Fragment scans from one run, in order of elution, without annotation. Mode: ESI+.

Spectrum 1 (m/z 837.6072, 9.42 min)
1) 243.162[42]
2) 264.270[235]
3) 265.272[82]
4) 423.309[364]
5) 424.314[119]
6) 435.308[167]
7) 437.288[1000]
8) 438.290[296]
9) 474.473[56]
10) 492.478[118]

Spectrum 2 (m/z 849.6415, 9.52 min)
1) 423.309[417]
2) 424.312[122]
3) 449.324[1000]
4) 450.327[349]
5) 451.334[42]

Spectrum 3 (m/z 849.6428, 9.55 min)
1) 423.309[326]
2) 424.313[83]
3) 449.324[1000]
4) 450.326[305]
5) 451.328[50]

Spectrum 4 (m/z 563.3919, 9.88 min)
1) 135.000[114]
2) 243.160[120]
3) 271.190[92]
4) 282.278[111]
5) 293.210[91]
6) 321.241[195]
7) 449.325[72]
8) 451.339[77]
9) 475.340[212]
10) 563.391[1000]

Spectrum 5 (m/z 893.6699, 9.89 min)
1) 243.157[31]
2) 355.286[44]
3) 451.340[316]
4) 452.344[95]
5) 465.319[1000]
6) 466.322[297]
7) 467.329[47]

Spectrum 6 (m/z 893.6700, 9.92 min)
1) 243.159[30]
2) 355.283[79]
3) 383.320[30]
4) 451.339[347]
5) 452.343[98]
6) 463.341[44]
7) 465.319[1000]
8) 466.321[302]
9) 467.323[56]

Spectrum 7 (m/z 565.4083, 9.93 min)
1) 135.003[147]
2) 271.191[129]
3) 293.208[112]
4) 310.309[123]
5) 321.239[248]
6) 451.339[134]
7) 475.340[213]
8) 477.353[168]
9) 563.392[977]
10) 565.406[1000]

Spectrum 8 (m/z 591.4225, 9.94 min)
1) 271.187[122]
2) 319.225[138]
3) 321.238[107]
4) 451.341[339]
5) 452.346[145]
6) 473.326[145]
7) 503.363[79]
8) 588.556[63]
9) 589.409[620]
10) 591.422[1000]

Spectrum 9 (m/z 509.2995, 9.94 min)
1) 80.948[1000]
2) 451.341[304]

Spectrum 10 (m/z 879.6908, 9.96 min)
1) 451.340[1000]
2) 452.343[347]
3) 453.344[45]

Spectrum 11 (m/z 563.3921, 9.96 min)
1) 135.001[93]
2) 243.155[76]
3) 271.189[89]
4) 282.283[93]
5) 310.311[97]
6) 321.240[187]
7) 453.361[86]
8) 475.341[207]
9) 561.407[72]
10) 563.391[1000]

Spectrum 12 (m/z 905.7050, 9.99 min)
1) 451.338[431]
2) 452.343[131]
3) 477.355[1000]
4) 478.359[286]
5) 479.360[59]

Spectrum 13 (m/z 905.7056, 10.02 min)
1) 451.340[368]
2) 452.343[105]
3) 477.355[1000]
4) 478.357[282]
5) 479.362[45]

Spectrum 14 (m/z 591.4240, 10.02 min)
1) 135.003[76]
2) 271.191[110]
3) 319.225[309]
4) 445.291[137]
5) 451.337[118]
6) 501.359[152]
7) 502.359[66]
8) 503.372[65]
9) 589.408[992]
10) 591.422[1000]

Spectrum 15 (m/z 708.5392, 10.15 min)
1) 184.074[122]
2) 365.105[34]
3) 571.470[179]
4) 572.475[43]
5) 708.538[1000]

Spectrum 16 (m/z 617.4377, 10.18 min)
1) 393.965[111]
2) 415.973[171]
3) 455.989[193]
4) 475.994[234]
5) 477.987[173]
6) 527.363[124]
7) 540.006[748]
8) 558.017[272]
9) 615.424[1000]
10) 617.437[632]

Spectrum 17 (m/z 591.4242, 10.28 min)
1) 271.191[83]
2) 293.209[176]
3) 294.213[55]
4) 299.221[68]
5) 321.238[127]
6) 419.275[90]
7) 503.370[146]
8) 505.384[77]
9) 589.408[59]
10) 591.424[1000]

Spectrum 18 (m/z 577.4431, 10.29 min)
1) 257.211[41]
2) 264.265[33]
3) 293.208[69]
4) 321.243[84]
5) 322.246[29]
6) 323.254[35]
7) 377.264[49]
8) 574.501[56]
9) 575.431[101]
10) 577.445[1000]

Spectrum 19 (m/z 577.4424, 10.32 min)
1) 184.073[49]
2) 264.269[45]
3) 285.244[39]
4) 293.209[149]
5) 294.212[26]
6) 321.242[39]
7) 349.236[40]
8) 377.260[30]
9) 575.420[77]
10) 577.443[1000]

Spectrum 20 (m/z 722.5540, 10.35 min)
1) 184.075[27]
2) 264.270[38]
3) 479.356[20]
4) 493.347[71]
5) 494.360[61]
6) 722.555[1000]

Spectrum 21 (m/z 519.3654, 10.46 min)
1) 135.117[33]
2) 215.127[291]
3) 216.133[49]
4) 237.109[130]
5) 265.254[49]
6) 409.332[426]
7) 410.334[146]
8) 431.315[159]
9) 432.319[32]
10) 519.366[1000]

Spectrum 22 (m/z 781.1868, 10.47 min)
1) 184.074[63]
2) 285.006[22]
3) 299.060[33]
4) 300.063[29]
5) 355.070[52]
6) 356.070[23]
7) 357.064[28]
8) 519.359[35]
9) 722.542[28]
10) 781.189[1000]

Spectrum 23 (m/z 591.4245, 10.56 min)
1) 127.111[97]
2) 243.161[69]
3) 309.171[141]
4) 365.106[69]
5) 465.393[203]
6) 466.396[121]
7) 487.375[173]
8) 588.555[86]
9) 589.390[83]
10) 591.423[1000]

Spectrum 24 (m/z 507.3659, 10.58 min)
1) 113.096[52]
2) 225.223[50]
3) 243.159[122]
4) 265.142[57]
5) 365.106[68]
6) 369.296[65]
7) 397.332[204]
8) 398.340[85]
9) 505.463[72]
10) 507.366[1000]

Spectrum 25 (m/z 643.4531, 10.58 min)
1) 317.208[165]
2) 318.211[69]
3) 319.221[100]
4) 327.249[131]
5) 355.284[64]
6) 445.290[62]
7) 507.362[91]
8) 555.401[136]
9) 557.421[76]
10) 643.454[1000]

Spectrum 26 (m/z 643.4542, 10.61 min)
1) 273.184[61]
2) 283.262[48]
3) 317.209[246]
4) 319.227[78]
5) 327.254[102]
6) 443.277[87]
7) 493.386[61]
8) 555.408[102]
9) 556.409[48]
10) 643.454[1000]

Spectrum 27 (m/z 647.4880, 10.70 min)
1) 184.073[55]
2) 421.298[45]
3) 475.339[37]
4) 521.386[37]
5) 531.394[73]
6) 557.419[49]
7) 559.434[57]
8) 644.468[65]
9) 645.469[606]
10) 647.485[1000]

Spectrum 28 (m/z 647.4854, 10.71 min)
1) 319.223[93]
2) 321.241[53]
3) 327.255[64]
4) 349.239[53]
5) 501.353[57]
6) 521.388[87]
7) 529.387[59]
8) 644.456[85]
9) 645.471[926]
10) 647.485[1000]

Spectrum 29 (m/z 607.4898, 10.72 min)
1) 285.238[55]
2) 321.240[113]
3) 377.274[38]
4) 605.475[1000]
5) 607.488[420]

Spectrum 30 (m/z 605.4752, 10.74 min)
1) 285.240[34]
2) 286.247[16]
3) 293.207[22]
4) 313.275[19]
5) 321.240[148]
6) 322.247[31]
7) 377.267[49]
8) 602.548[19]
9) 603.452[26]
10) 605.475[1000]

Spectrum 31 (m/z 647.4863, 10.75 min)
1) 319.224[74]
2) 321.240[89]
3) 327.253[77]
4) 349.240[41]
5) 521.379[55]
6) 529.389[56]
7) 557.415[60]
8) 559.430[48]
9) 645.469[938]
10) 647.485[1000]

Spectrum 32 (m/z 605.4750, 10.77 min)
1) 285.241[20]
2) 293.209[154]
3) 294.212[43]
4) 313.277[51]
5) 321.240[30]
6) 349.239[58]
7) 350.240[20]
8) 602.526[32]
9) 603.437[29]
10) 605.475[1000]

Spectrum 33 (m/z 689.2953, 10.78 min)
1) 271.191[83]
2) 293.177[37]
3) 355.282[55]
4) 411.349[76]
5) 433.335[58]
6) 521.382[1000]
7) 522.383[377]
8) 523.384[42]
9) 547.476[98]
10) 687.478[43]

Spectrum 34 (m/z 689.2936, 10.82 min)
1) 263.238[54]
2) 265.142[64]
3) 405.298[93]
4) 411.348[82]
5) 521.383[1000]
6) 522.385[351]
7) 547.400[122]
8) 547.472[237]
9) 548.477[109]
10) 687.479[63]

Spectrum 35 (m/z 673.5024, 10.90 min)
1) 184.073[310]
2) 319.227[93]
3) 355.281[72]
4) 446.294[40]
5) 507.404[72]
6) 533.415[149]
7) 534.419[104]
8) 583.438[63]
9) 671.485[795]
10) 673.501[1000]

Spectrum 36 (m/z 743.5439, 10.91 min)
1) 335.217[189]
2) 336.221[81]
3) 461.285[90]
4) 533.413[40]
5) 573.412[189]
6) 574.417[82]
7) 655.478[54]
8) 656.489[45]
9) 741.521[143]
10) 743.542[1000]

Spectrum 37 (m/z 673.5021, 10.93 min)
1) 184.072[129]
2) 317.210[51]
3) 319.225[99]
4) 320.225[38]
5) 355.284[51]
6) 533.421[46]
7) 583.435[52]
8) 585.449[52]
9) 671.484[689]
10) 673.500[1000]

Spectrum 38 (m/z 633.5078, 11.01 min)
1) 109.102[64]
2) 135.119[65]
3) 261.218[111]
4) 317.246[64]
5) 337.274[60]
6) 339.290[103]
7) 355.286[180]
8) 356.286[80]
9) 631.491[1000]
10) 633.505[546]

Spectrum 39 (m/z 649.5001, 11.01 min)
1) 293.211[60]
2) 321.240[84]
3) 327.252[61]
4) 355.285[94]
5) 477.357[40]
6) 531.401[58]
7) 533.418[58]
8) 646.474[97]
9) 647.486[1000]
10) 649.500[842]

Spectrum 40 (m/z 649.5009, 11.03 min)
1) 293.207[54]
2) 321.240[67]
3) 327.254[50]
4) 355.284[59]
5) 449.322[60]
6) 531.404[58]
7) 533.419[53]
8) 646.472[71]
9) 647.486[779]
10) 649.501[1000]

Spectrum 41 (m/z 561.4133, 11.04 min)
1) 257.176[109]
2) 279.158[51]
3) 395.317[59]
4) 451.378[182]
5) 452.380[71]
6) 459.352[42]
7) 473.362[104]
8) 559.434[125]
9) 559.521[126]
10) 561.413[1000]

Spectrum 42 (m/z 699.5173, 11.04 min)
1) 293.210[79]
2) 317.210[65]
3) 381.302[70]
4) 443.278[43]
5) 535.395[58]
6) 561.409[81]
7) 609.439[48]
8) 611.466[56]
9) 697.503[625]
10) 699.518[1000]

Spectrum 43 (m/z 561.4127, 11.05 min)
1) 257.175[115]
2) 279.156[41]
3) 409.332[47]
4) 451.381[193]
5) 452.381[59]
6) 473.358[60]
7) 479.411[44]
8) 559.433[67]
9) 559.509[179]
10) 561.413[1000]

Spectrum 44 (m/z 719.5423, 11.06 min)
1) 311.217[31]
2) 335.218[36]
3) 337.233[118]
4) 383.312[33]
5) 585.448[43]
6) 632.492[39]
7) 649.504[52]
8) 650.508[42]
9) 717.530[231]
10) 719.541[1000]

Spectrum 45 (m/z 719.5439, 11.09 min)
1) 317.211[29]
2) 335.226[38]
3) 337.238[104]
4) 463.301[86]
5) 585.445[26]
6) 631.490[54]
7) 649.505[166]
8) 650.499[49]
9) 717.527[220]
10) 719.544[1000]

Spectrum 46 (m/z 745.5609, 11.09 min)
1) 337.236[98]
2) 338.240[57]
3) 463.299[67]
4) 521.419[92]
5) 522.426[55]
6) 657.495[55]
7) 675.516[40]
8) 742.526[77]
9) 743.538[242]
10) 745.560[1000]

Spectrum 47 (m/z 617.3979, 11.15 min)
1) 90.977[55]
2) 299.220[56]
3) 355.285[72]
4) 393.975[62]
5) 411.349[135]
6) 477.994[65]
7) 540.005[234]
8) 549.411[1000]
9) 550.419[338]
10) 558.020[77]

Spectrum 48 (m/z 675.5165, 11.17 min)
1) 184.072[62]
2) 319.226[72]
3) 321.240[47]
4) 355.286[68]
5) 549.414[87]
6) 550.416[43]
7) 585.453[58]
8) 587.461[49]
9) 673.501[1000]
10) 675.516[879]

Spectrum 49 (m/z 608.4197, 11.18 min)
1) 80.949[123]
2) 299.220[46]
3) 313.270[39]
4) 321.204[37]
5) 327.249[41]
6) 411.348[60]
7) 549.411[550]
8) 550.421[193]
9) 551.415[35]
10) 608.419[1000]

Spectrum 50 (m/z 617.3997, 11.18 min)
1) 271.190[65]
2) 333.067[135]
3) 411.351[109]
4) 433.332[76]
5) 461.358[88]
6) 521.228[94]
7) 540.003[195]
8) 549.412[1000]
9) 550.418[416]
10) 551.412[65]

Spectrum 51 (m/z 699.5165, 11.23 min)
1) 173.079[88]
2) 549.414[501]
3) 550.416[178]
4) 611.464[95]
5) 613.486[65]
6) 645.367[831]
7) 646.372[280]
8) 647.381[62]
9) 697.502[126]
10) 699.518[1000]

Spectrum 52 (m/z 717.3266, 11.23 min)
1) 271.189[67]
2) 377.266[52]
3) 439.383[99]
4) 549.412[1000]
5) 550.419[417]
6) 551.426[50]
7) 713.499[53]
8) 715.503[46]

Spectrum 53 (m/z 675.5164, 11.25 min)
1) 265.179[38]
2) 319.224[187]
3) 321.239[59]
4) 355.283[63]
5) 445.292[62]
6) 447.309[47]
7) 585.450[76]
8) 587.462[46]
9) 673.502[1000]
10) 675.516[936]

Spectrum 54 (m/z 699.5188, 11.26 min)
1) 173.078[166]
2) 293.209[118]
3) 429.302[74]
4) 549.417[339]
5) 575.422[118]
6) 613.493[97]
7) 645.367[398]
8) 646.365[92]
9) 697.491[109]
10) 699.519[1000]

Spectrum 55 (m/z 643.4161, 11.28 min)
1) 127.111[58]
2) 265.255[62]
3) 293.205[100]
4) 355.285[58]
5) 383.313[42]
6) 465.395[120]
7) 559.429[49]
8) 575.428[1000]
9) 576.430[354]
10) 577.434[77]

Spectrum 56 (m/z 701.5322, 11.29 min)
1) 293.206[57]
2) 319.226[186]
3) 419.275[60]
4) 445.294[49]
5) 535.434[52]
6) 549.415[109]
7) 575.426[72]
8) 611.469[76]
9) 699.517[1000]
10) 701.533[872]

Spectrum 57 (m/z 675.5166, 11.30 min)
1) 291.192[39]
2) 319.224[115]
3) 321.240[60]
4) 355.283[53]
5) 383.316[47]
6) 447.306[49]
7) 585.451[62]
8) 587.468[53]
9) 673.501[733]
10) 675.517[1000]

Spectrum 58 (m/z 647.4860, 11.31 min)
1) 135.007[49]
2) 155.141[38]
3) 265.181[39]
4) 293.207[117]
5) 419.279[46]
6) 559.432[75]
7) 560.439[38]
8) 576.430[136]
9) 577.431[50]
10) 647.484[1000]

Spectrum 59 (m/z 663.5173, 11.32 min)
1) 279.195[52]
2) 383.316[42]
3) 419.275[65]
4) 433.285[43]
5) 535.434[85]
6) 573.445[98]
7) 602.441[45]
8) 660.523[220]
9) 661.504[1000]
10) 663.516[605]

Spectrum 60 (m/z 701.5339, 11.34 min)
1) 293.207[48]
2) 319.227[54]
3) 417.257[40]
4) 419.275[47]
5) 535.433[119]
6) 536.440[39]
7) 611.467[38]
8) 613.480[47]
9) 699.516[515]
10) 701.532[1000]

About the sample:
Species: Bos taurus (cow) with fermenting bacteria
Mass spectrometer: maXis
Brand: homemade (Horizon milk + Voskos yogurt)
Material: milk with yogurt culture
Method: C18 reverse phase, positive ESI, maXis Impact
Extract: ethanol-water (19:1)
Title: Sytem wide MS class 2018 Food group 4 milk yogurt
